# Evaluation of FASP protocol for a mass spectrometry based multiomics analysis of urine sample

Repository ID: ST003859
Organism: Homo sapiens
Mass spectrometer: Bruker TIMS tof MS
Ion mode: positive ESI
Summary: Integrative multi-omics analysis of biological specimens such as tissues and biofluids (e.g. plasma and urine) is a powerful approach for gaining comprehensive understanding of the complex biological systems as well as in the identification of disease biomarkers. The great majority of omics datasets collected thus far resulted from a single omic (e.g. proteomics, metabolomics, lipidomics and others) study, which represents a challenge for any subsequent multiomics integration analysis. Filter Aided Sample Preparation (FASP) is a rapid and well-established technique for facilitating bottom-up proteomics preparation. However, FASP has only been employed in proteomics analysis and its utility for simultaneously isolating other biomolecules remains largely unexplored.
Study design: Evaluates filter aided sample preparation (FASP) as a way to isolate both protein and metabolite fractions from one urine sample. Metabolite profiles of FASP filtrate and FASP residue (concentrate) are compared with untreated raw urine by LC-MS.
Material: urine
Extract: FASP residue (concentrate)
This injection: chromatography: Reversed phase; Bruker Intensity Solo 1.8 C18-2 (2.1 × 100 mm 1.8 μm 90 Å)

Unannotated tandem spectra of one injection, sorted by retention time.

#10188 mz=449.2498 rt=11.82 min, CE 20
  67.0553, 86
  109.1001, 84
  124.9992, 100
  131.0860, 61
  135.1175, 64
  136.0486, 59
  141.0172, 75
  142.0773, 73
  143.0708, 61
  145.1017, 80
  203.0359, 79
  206.0442, 30
  220.1035, 16
  255.2106, 95
  271.2072, 50
  273.2210, 84
  275.1631, 59
  275.2389, 52
  316.0857, 96
  391.2320, 98
  394.8343, 48
  431.2430, 86

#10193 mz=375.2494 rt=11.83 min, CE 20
  43.0541, 15
  44.0495, 8
  71.0489, 9
  71.0859, 11
  114.0645, 9
  165.0905, 6
  231.0129, 4
  245.1578, 6
  263.0328, 6
  330.3283, 10
  356.2997, 8
  357.0768, 4
  375.2496, 100

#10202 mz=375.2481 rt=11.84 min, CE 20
  44.0497, 25
  57.0701, 13
  57.2388, 4
  61.4393, 4
  72.0436, 18
  110.9403, 16
  129.0692, 19
  185.6200, 4
  193.0286, 8
  193.7369, 8
  233.1296, 11
  234.2552, 5
  257.1549, 17
  282.2785, 13
  356.2648, 13
  375.2472, 100

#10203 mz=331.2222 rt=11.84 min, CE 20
  70.0523, 8
  80.9468, 10
  95.0841, 41
  107.0857, 46
  212.1505, 17
  246.9896, 32
  287.1385, 23
  306.2128, 8
  314.1765, 22
  331.2198, 100

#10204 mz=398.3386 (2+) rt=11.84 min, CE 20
  45.0332, 100
  55.0541, 69
  57.0698, 89
  69.0705, 60
  71.0849, 36
  80.0490, 48
  83.0866, 40
  87.0466, 56
  93.0703, 52
  95.0841, 39
  98.9841, 44
  121.1024, 47
  122.0696, 38
  133.0850, 90
  147.1159, 29
  165.0888, 57
  177.1113, 43
  184.0727, 94
  184.1197, 40
  189.0943, 28
  201.1636, 45
  206.0096, 40
  231.0226, 27
  257.8837, 76
  262.1491, 35
  262.2515, 36
  264.2686, 61
  265.2755, 41
  278.4996, 30
  319.1942, 30
  334.1985, 39
  355.2220, 33
  362.0982, 32
  401.0196, 32
  401.2968, 42
  612.6048, 42

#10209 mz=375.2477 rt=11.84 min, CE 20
  42.0346, 15
  57.0705, 13
  71.0851, 27
  117.1992, 3
  132.0981, 15
  150.1127, 14
  184.0724, 11
  216.0782, 14
  252.1219, 17
  263.0522, 4
  267.1389, 5
  297.2411, 8
  298.2616, 3
  348.8576, 3
  349.0979, 8
  375.2505, 100

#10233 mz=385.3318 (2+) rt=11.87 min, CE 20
  53.0381, 45
  55.0539, 48
  60.0803, 33
  88.0391, 34
  92.8839, 9
  98.1040, 41
  98.9841, 14
  113.2883, 9
  116.7742, 9
  123.0271, 20
  137.0958, 43
  143.0853, 41
  143.9855, 36
  147.0812, 27
  181.0336, 47
  184.0744, 31
  197.0651, 42
  199.0207, 49
  207.2096, 31
  247.2038, 37
  264.2593, 100
  264.2696, 61
  265.2689, 79
  279.1225, 40
  320.1588, 72
  325.1384, 9
  333.2824, 24
  374.0714, 31
  497.1956, 9
  557.6974, 9

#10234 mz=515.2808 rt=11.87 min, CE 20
  45.0661, 4
  59.0493, 28
  71.0861, 25
  158.0779, 15
  161.0957, 12
  164.9190, 23
  199.0651, 4
  205.0888, 19
  212.9733, 4
  303.2304, 13
  311.1505, 25
  316.1545, 11
  338.2359, 17
  339.2470, 68
  340.2499, 27
  349.3510, 4
  376.9339, 21
  391.2436, 15
  403.2476, 9
  415.2838, 13
  416.3100, 5
  455.2628, 5
  479.2653, 14
  486.9177, 4
  515.2795, 100

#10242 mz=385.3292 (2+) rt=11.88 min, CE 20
  43.0546, 54
  44.0485, 42
  49.9523, 39
  52.2807, 9
  57.0703, 38
  66.3123, 9
  70.0655, 48
  127.1908, 9
  142.3399, 9
  145.4773, 9
  146.0593, 35
  161.1279, 41
  179.9614, 9
  184.0718, 100
  207.3636, 9
  208.0565, 37
  217.0271, 31
  236.9019, 14
  238.9761, 41
  251.2538, 40
  259.2007, 26
  261.2244, 18
  262.2529, 33
  264.2667, 45
  265.2755, 40
  278.1258, 46
  286.1829, 48
  293.1742, 26
  316.9209, 41
  324.1251, 19
  330.7484, 9
  331.1893, 28
  387.2005, 34
  524.7562, 9
  574.7815, 9

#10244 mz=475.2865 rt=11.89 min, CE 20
  69.0676, 22
  83.0864, 33
  159.0241, 36
  167.9523, 8
  175.1505, 30
  179.1412, 100
  193.0154, 34
  215.1769, 27
  217.0306, 15
  246.2317, 40
  247.0011, 30
  262.9770, 26
  281.2501, 27
  283.7521, 8
  284.2553, 18
  299.2556, 42
  319.2221, 32
  360.1791, 23

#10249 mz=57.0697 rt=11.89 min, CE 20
  41.3638, 100

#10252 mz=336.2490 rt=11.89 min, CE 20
  62.0590, 42
  62.9197, 19
  136.9272, 15
  178.1275, 10
  206.1169, 35
  210.9050, 41
  211.9195, 10
  230.9820, 10
  252.1115, 10
  262.9949, 10
  291.0507, 30
  308.1709, 34
  336.2506, 100

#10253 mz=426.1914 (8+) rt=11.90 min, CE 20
  55.0540, 48
  57.0699, 45
  59.0480, 46
  67.0632, 42
  67.2113, 9
  83.2989, 9
  103.2782, 34
  105.0692, 100
  109.1017, 30
  117.0695, 52
  117.6617, 14
  131.0480, 37
  137.0952, 47
  138.1334, 40
  168.1396, 16
  180.1742, 31
  184.0753, 27
  189.0900, 34
  208.0608, 26
  219.1746, 38
  220.0686, 11
  223.1311, 37
  247.1671, 32
  249.2147, 41
  251.1895, 26
  251.2089, 10
  269.7025, 9
  272.1545, 30
  279.8735, 9
  301.1779, 98
  324.9944, 24
  346.2065, 50
  408.2057, 26
  760.7159, 9
  910.0788, 9
  914.9976, 9

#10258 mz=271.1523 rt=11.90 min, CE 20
  41.0372, 28
  43.0175, 99
  45.0355, 51
  56.9630, 100
  70.0760, 94
  105.0684, 62
  111.0793, 78
  211.1145, 64
  214.1638, 39
  253.2005, 57
  254.2424, 49
  259.9221, 58

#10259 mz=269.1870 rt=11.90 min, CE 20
  41.0372, 92
  41.0452, 91
  55.0532, 77
  57.0707, 27
  66.0461, 36
  72.0783, 100
  129.0646, 59
  135.9331, 12
  142.0759, 48
  149.0960, 56
  155.0869, 69
  165.9928, 65
  194.1619, 67
  197.1332, 43
  215.1421, 63

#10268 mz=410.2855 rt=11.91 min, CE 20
  55.0531, 45
  55.9337, 35
  57.0342, 31
  110.9761, 28
  129.0712, 24
  133.0998, 18
  147.0002, 20
  158.0926, 18
  159.1194, 30
  184.0726, 21
  201.1263, 23
  217.1573, 21
  265.1935, 34
  352.1028, 21
  354.1241, 21
  355.1706, 20
  373.2992, 10
  410.2850, 100

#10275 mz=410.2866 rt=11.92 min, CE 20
  43.0556, 22
  103.0550, 26
  104.0079, 5
  107.0858, 38
  109.1016, 19
  125.0008, 16
  130.9489, 13
  142.9773, 7
  157.0992, 18
  222.9641, 12
  258.0171, 29
  261.2139, 25
  286.0412, 19
  341.1707, 16
  355.2654, 22
  357.0188, 27
  410.2847, 100

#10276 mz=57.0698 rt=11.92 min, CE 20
  56.9394, 100

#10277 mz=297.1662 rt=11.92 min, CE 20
  53.0390, 25
  59.0497, 23
  83.0212, 26
  92.6628, 5
  103.0544, 30
  119.0821, 26
  151.0773, 20
  159.1169, 13
  169.6717, 6
  191.0892, 10
  198.1470, 9
  200.5581, 5
  201.1243, 22
  207.6149, 5
  225.1685, 26
  286.1984, 5
  297.1655, 100

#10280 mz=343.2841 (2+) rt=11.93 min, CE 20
  43.0538, 44
  45.0334, 42
  48.0446, 46
  59.0497, 63
  61.2547, 8
  67.0539, 100
  68.2130, 11
  80.0488, 43
  82.9432, 31
  85.6070, 8
  86.0951, 50
  112.9703, 39
  116.0718, 25
  119.0838, 46
  125.0001, 50
  125.9338, 42
  184.0704, 44
  185.0748, 34
  195.1373, 42
  211.1263, 57
  229.1199, 33
  233.9127, 28
  236.2381, 26
  252.8557, 8
  254.6985, 8
  263.0867, 12
  264.2654, 81
  264.2984, 43
  265.2730, 29
  283.1774, 34
  283.2596, 31
  283.6515, 8
  325.2151, 31
  327.3983, 8
  345.2379, 31
  418.0228, 8

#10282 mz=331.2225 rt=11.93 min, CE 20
  44.0499, 12
  57.0691, 50
  67.0529, 46
  161.1298, 43
  175.9192, 9
  241.0955, 12
  328.8395, 28
  331.2238, 100

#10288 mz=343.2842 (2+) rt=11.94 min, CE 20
  43.0529, 30
  57.0724, 18
  60.0803, 20
  62.9281, 33
  69.0667, 21
  71.0851, 29
  79.7079, 23
  82.0656, 21
  104.1084, 48
  109.0645, 15
  124.9987, 16
  133.0637, 39
  138.0577, 26
  144.6065, 25
  146.0619, 25
  172.1187, 29
  173.1325, 15
  177.4066, 4
  182.7171, 4
  184.0725, 82
  185.0764, 15
  199.3335, 4
  229.1298, 17
  231.0302, 17
  236.1707, 18
  264.2683, 100
  265.2704, 24
  265.7447, 5
  297.1600, 12
  345.1488, 14
  430.3064, 15

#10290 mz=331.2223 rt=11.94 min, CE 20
  43.0538, 81
  55.9415, 72
  99.0981, 17
  178.9217, 55
  227.9724, 55
  240.0797, 100
  257.1936, 45
  275.1065, 98
  314.0821, 89

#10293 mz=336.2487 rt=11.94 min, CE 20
  51.0528, 21
  57.0736, 32
  68.0477, 25
  86.0952, 11
  119.0866, 25
  131.0468, 24
  134.0944, 26
  252.9331, 36
  260.8709, 5
  263.9516, 5
  336.2480, 100

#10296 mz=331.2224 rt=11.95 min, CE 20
  40.9606, 28
  43.0649, 28
  55.0543, 41
  111.0875, 7
  123.1235, 23
  129.9424, 7
  149.1340, 23
  156.0845, 28
  168.9250, 16
  209.1288, 26
  212.1048, 21
  217.1223, 28
  241.0969, 20
  270.2191, 30
  277.2106, 24
  286.1129, 17
  312.3239, 19
  313.2707, 10
  318.1314, 24
  331.2245, 100

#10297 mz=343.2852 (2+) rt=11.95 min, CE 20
  40.2215, 5
  43.0536, 22
  60.0820, 22
  79.0522, 36
  85.6506, 5
  88.0746, 31
  124.9951, 35
  151.0747, 16
  156.2399, 5
  156.8891, 24
  184.0728, 100
  229.1904, 11
  236.2329, 29
  256.2539, 23
  264.2693, 76
  265.2694, 41
  274.2645, 5
  283.2676, 25
  285.2794, 18
  325.0724, 18
  326.1507, 23
  345.2002, 11
  345.2196, 9
  345.3178, 11
  437.1119, 5
  443.8081, 5
  505.8509, 5
  583.0026, 5

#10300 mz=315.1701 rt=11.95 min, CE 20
  57.0697, 24
  67.0553, 36
  110.0575, 31
  121.0655, 32
  121.1007, 36
  137.0699, 32
  138.0786, 51
  145.0610, 38
  147.1162, 31
  149.9394, 7
  167.1186, 56
  187.1221, 36
  193.4286, 7
  205.1091, 31
  229.1942, 31
  238.1869, 20
  271.1836, 12
  296.2911, 34
  306.0645, 43
  315.1710, 100

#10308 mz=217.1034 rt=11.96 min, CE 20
  45.0325, 100
  88.0751, 70
  105.0671, 55
  158.9731, 28
  217.1052, 37

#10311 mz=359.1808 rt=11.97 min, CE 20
  53.0379, 27
  55.0552, 27
  55.0621, 26
  56.0497, 35
  58.9931, 38
  67.0542, 18
  118.0294, 18
  138.1003, 36
  145.0337, 27
  146.0241, 23
  146.1014, 29
  184.0729, 32
  201.1195, 15
  222.0755, 24
  243.1368, 12
  275.9850, 28
  278.1069, 20
  279.0745, 26
  280.1098, 25
  340.1696, 13
  342.2109, 25
  359.1788, 100

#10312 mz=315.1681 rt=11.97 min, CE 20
  42.4198, 5
  43.0540, 26
  52.7114, 20
  53.0389, 27
  59.0750, 24
  109.0756, 14
  113.1110, 6
  124.0624, 29
  133.0862, 12
  135.0656, 25
  137.0719, 25
  138.0773, 100
  145.1008, 26
  151.0848, 26
  156.9952, 5
  167.1164, 39
  168.0011, 5
  201.0883, 32
  235.5206, 27
  261.6559, 5
  269.1997, 21
  277.5016, 5
  279.1509, 15
  295.0506, 26
  309.5443, 5
  315.1720, 43

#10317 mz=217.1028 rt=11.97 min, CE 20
  44.0502, 100
  54.9456, 72
  79.0527, 26
  115.0517, 86
  142.0754, 80
  217.0993, 55

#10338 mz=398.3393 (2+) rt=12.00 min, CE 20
  45.0335, 22
  46.0642, 30
  55.0528, 29
  57.0695, 50
  60.0856, 21
  69.0705, 22
  71.0846, 21
  72.8495, 6
  86.0951, 33
  90.2280, 5
  95.0164, 13
  121.0657, 23
  124.9991, 21
  146.3925, 5
  164.0103, 33
  180.1382, 19
  182.9056, 20
  184.0734, 100
  188.0975, 30
  189.1614, 6
  193.0154, 27
  199.0210, 17
  203.1777, 23
  207.7259, 5
  209.1189, 17
  221.1166, 30
  235.8470, 17
  246.1165, 11
  246.2869, 7
  261.2218, 23
  264.2733, 17
  265.2730, 27
  271.1497, 15
  318.1731, 34
  400.1868, 22
  400.2619, 19

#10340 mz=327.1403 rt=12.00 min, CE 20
  42.0345, 62
  45.0341, 100
  57.0677, 12
  128.0468, 48
  151.0021, 81
  151.0736, 36
  194.1175, 67
  214.1164, 41
  247.2042, 64
  282.1789, 32
  310.8730, 12
  327.1401, 79

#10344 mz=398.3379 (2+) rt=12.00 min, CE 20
  41.0382, 32
  43.0528, 23
  45.0330, 51
  45.0415, 24
  57.0334, 33
  57.0689, 30
  69.0694, 51
  71.0850, 30
  73.0290, 27
  83.0852, 32
  118.9277, 17
  119.0146, 27
  121.0620, 52
  162.1256, 20
  163.1477, 28
  165.0903, 53
  177.0549, 15
  180.1367, 82
  181.0254, 18
  184.0748, 100
  203.1801, 20
  205.0685, 24
  217.0318, 21
  223.2058, 21
  241.0296, 8
  247.2045, 20
  249.0062, 15
  251.2059, 25
  262.2476, 26
  264.2687, 38
  271.1548, 17
  292.1404, 21
  318.1674, 17
  354.3720, 24
  383.1964, 14
  478.3296, 14

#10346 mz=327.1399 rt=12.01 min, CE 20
  45.0323, 100
  55.9348, 57
  150.9344, 54
  160.1361, 15
  169.0624, 66
  251.9710, 44
  270.1156, 15
  306.8457, 15
  327.1391, 69

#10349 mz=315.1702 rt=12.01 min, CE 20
  44.0214, 95
  59.0763, 49
  69.0336, 46
  86.1284, 11
  87.8081, 11
  109.0753, 61
  142.9143, 11
  152.0932, 42
  167.1168, 98
  167.9994, 65
  206.0688, 11
  225.0813, 50
  239.7539, 11
  254.1520, 38
  269.1869, 35
  270.1720, 68
  271.1776, 100
  315.1662, 60

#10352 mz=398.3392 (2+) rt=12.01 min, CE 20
  40.5911, 26
  41.0379, 22
  43.0540, 23
  45.0328, 48
  55.0614, 15
  57.0679, 17
  57.0780, 10
  71.0855, 20
  86.1911, 5
  119.0163, 10
  124.9989, 37
  138.0636, 16
  155.5452, 4
  162.9445, 23
  173.0211, 21
  184.0725, 100
  199.0210, 9
  252.4710, 4
  257.1274, 21
  261.6635, 4
  262.2465, 15
  265.2811, 12
  271.1578, 15
  273.1589, 10
  289.0082, 22
  295.1482, 22
  321.2164, 12
  362.2552, 9
  380.2147, 9
  478.3297, 11

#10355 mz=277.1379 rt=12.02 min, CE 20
  43.0546, 52
  55.0526, 19
  57.0711, 100
  59.9297, 34
  60.0624, 10
  73.0277, 33
  95.1331, 10
  100.9684, 44
  123.0801, 51
  134.9359, 36
  158.9770, 39
  170.8571, 10
  175.1471, 40
  178.9718, 10
  209.0800, 65
  235.2004, 10
  243.9728, 34

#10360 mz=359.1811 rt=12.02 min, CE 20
  81.8507, 19
  95.0827, 90
  97.0654, 58
  125.0572, 37
  145.7352, 15
  172.0380, 100
  202.0499, 51
  213.0878, 71
  229.1271, 56
  255.1401, 59
  287.1964, 54
  342.1087, 63
  346.0250, 58
  359.1817, 90

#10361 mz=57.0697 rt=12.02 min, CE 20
  45.3144, 100
  47.0262, 100
